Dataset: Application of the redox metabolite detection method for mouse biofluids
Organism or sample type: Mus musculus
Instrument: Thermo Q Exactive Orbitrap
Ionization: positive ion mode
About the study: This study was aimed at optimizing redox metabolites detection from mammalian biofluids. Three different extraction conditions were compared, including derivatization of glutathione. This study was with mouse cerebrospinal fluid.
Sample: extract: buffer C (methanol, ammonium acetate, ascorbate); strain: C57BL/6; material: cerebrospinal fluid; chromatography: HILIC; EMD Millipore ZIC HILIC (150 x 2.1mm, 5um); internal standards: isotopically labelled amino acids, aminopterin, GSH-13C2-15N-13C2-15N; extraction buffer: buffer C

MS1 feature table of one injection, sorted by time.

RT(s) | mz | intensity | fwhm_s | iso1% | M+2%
10 | 306.300 | 3.2e4 | 11 | - | -
10 | 224.186 | 2.7e4 | 11 | - | -
10 | 682.596 | 2.5e4 | 57 | - | -
11 | 449.294 | 2.3e4 | 14 | - | -
13 | 574.494 | 3.2e4 | 8 | - | -
13 | 332.005 | 2.5e4 | 39 | - | -
13 | 120.044 | 2.1e4 | 26 | - | -
16 | 127.087 | 2.6e4 | 27 | - | -
16 | 223.063 | 2.5e4 | 23 | - | -
16 | 251.070 | 2.3e4 | 35 | - | -
16 | 215.164 | 2.2e4 | 23 | - | -
18 | 74.104 | 3.5e4 | 51 | - | -
18 | 123.080 | 2.5e4 | 23 | - | -
18 | 158.190 | 2.2e4 | 12 | - | -
19 | 466.410 | 3.3e4 | 59 | - | -
19 | 535.265 | 2.1e4 | 21 | - | -
21 | 115.075 | 3.3e4 | 101 | - | -
21 | 140.118 | 3.1e4 | 20 | - | -
21 | 444.308 | 2.8e4 | 12 | - | -
21 | 87.044 | 2.6e4 | 11 | - | -
21 | 145.142 | 2.6e4 | 9 | - | -
21 | 200.201 | 2.3e4 | 30 | - | -
24 | 362.210 | 3.1e4 | 18 | - | -
24 | 229.086 | 2.6e4 | 18 | - | -
24 | 225.196 | 2.6e4 | 15 | - | -
24 | 157.122 | 2.6e4 | 29 | - | -
24 | 221.074 | 2.3e4 | 15 | - | -
24 | 164.136 | 2.2e4 | 26 | - | -
25 | 275.258 | 3.0e4 | 53 | - | -
25 | 273.253 | 2.9e4 | 33 | - | -
25 | 280.162 | 2.6e4 | 80 | - | -
25 | 167.081 | 2.6e4 | 41 | - | -
25 | 344.892 | 2.5e4 | 42 | - | -
25 | 411.179 | 2.4e4 | 14 | - | -
25 | 155.047 | 2.3e4 | 23 | - | -
25 | 291.252 | 2.3e4 | 11 | - | -
25 | 326.146 | 2.0e4 | 14 | - | -
27 | 934.873 | 2.7e4 | 39 | - | -
27 | 769.708 | 2.3e4 | 39 | - | -
27 | 958.877 | 2.3e4 | 15 | - | -
28 | 91.054 | 2.1e4 | 39 | - | -
30 | 175.112 | 2.3e4 | 12 | - | -
31 | 317.149 | 2.6e4 | 21 | - | -
31 | 767.693 | 2.5e4 | 23 | - | -
31 | 477.325 | 2.4e4 | 11 | - | -
31 | 239.128 | 2.2e4 | 26 | - | -
31 | 209.013 | 2.1e4 | 12 | - | -
31 | 294.263 | 2.0e4 | 14 | - | -
33 | 126.091 | 2.6e4 | 14 | - | -
33 | 138.055 | 2.2e4 | 32 | - | -
34 | 139.018 | 3.0e4 | 18 | - | -
36 | 131.085 | 2.4e4 | 32 | - | -
36 | 180.110 | 2.2e4 | 14 | - | -
36 | 629.553 | 2.0e4 | 11 | - | -
37 | 195.185 | 2.2e4 | 11 | - | -
39 | 118.068 | 3.1e4 | 89 | - | -
39 | 109.101 | 2.6e4 | 32 | - | -
39 | 665.465 | 2.6e4 | 23 | - | -
39 | 127.112 | 2.5e4 | 12 | - | -
39 | 574.493 | 2.5e4 | 20 | - | -
39 | 183.138 | 2.5e4 | 29 | - | -
40 | 333.299 | 2.8e4 | 23 | - | -
40 | 197.154 | 2.8e4 | 80 | - | -
40 | 145.122 | 2.2e4 | 14 | - | -
40 | 337.143 | 2.1e4 | 11 | - | -
40 | 170.117 | 2.0e4 | 11 | - | -
42 | 220.199 | 1.9e4 | 12 | - | -
43 | 600.467 | 2.6e4 | 11 | - | -
43 | 213.215 | 2.2e4 | 18 | - | -
43 | 191.128 | 2.1e4 | 18 | - | -
45 | 449.293 | 3.7e4 | 62 | - | -
45 | 839.785 | 2.7e4 | 89 | - | -
45 | 203.143 | 2.1e4 | 15 | - | -
45 | 589.448 | 1.9e4 | 12 | - | -
46 | 180.110 | 2.2e4 | 12 | - | -
46 | 223.063 | 2.0e4 | 11 | - | -
46 | 155.047 | 2.0e4 | 15 | - | -
46 | 767.693 | 1.9e4 | 12 | - | -
49 | 181.122 | 1.9e4 | 15 | - | -
51 | 439.382 | 2.0e4 | 9 | - | -
51 | 131.107 | 2.0e4 | 11 | - | -
51 | 198.001 | 2.0e4 | 14 | - | -
51 | 284.294 | 2.0e4 | 6 | - | -
52 | 87.092 | 2.1e4 | 9 | - | -
52 | 154.086 | 1.8e4 | 18 | - | -
54 | 74.060 | 3.8e4 | 65 | - | -
55 | 205.137 | 2.7e4 | 33 | - | -
55 | 527.434 | 2.5e4 | 11 | - | -
55 | 464.144 | 2.5e4 | 17 | - | -
55 | 471.105 | 2.3e4 | 18 | - | -
55 | 137.096 | 1.8e4 | 12 | - | -
57 | 738.659 | 3.2e4 | 71 | - | -
57 | 225.196 | 2.7e4 | 66 | - | -
57 | 158.190 | 2.7e4 | 38 | - | -
57 | 164.067 | 2.6e4 | 17 | - | -
57 | 138.091 | 2.6e4 | 95 | - | -
57 | 139.075 | 2.5e4 | 38 | - | -
58 | 337.296 | 3.6e4 | 83 | - | -
58 | 629.553 | 3.3e4 | 54 | - | -
58 | 614.482 | 3.3e4 | 103 | - | -
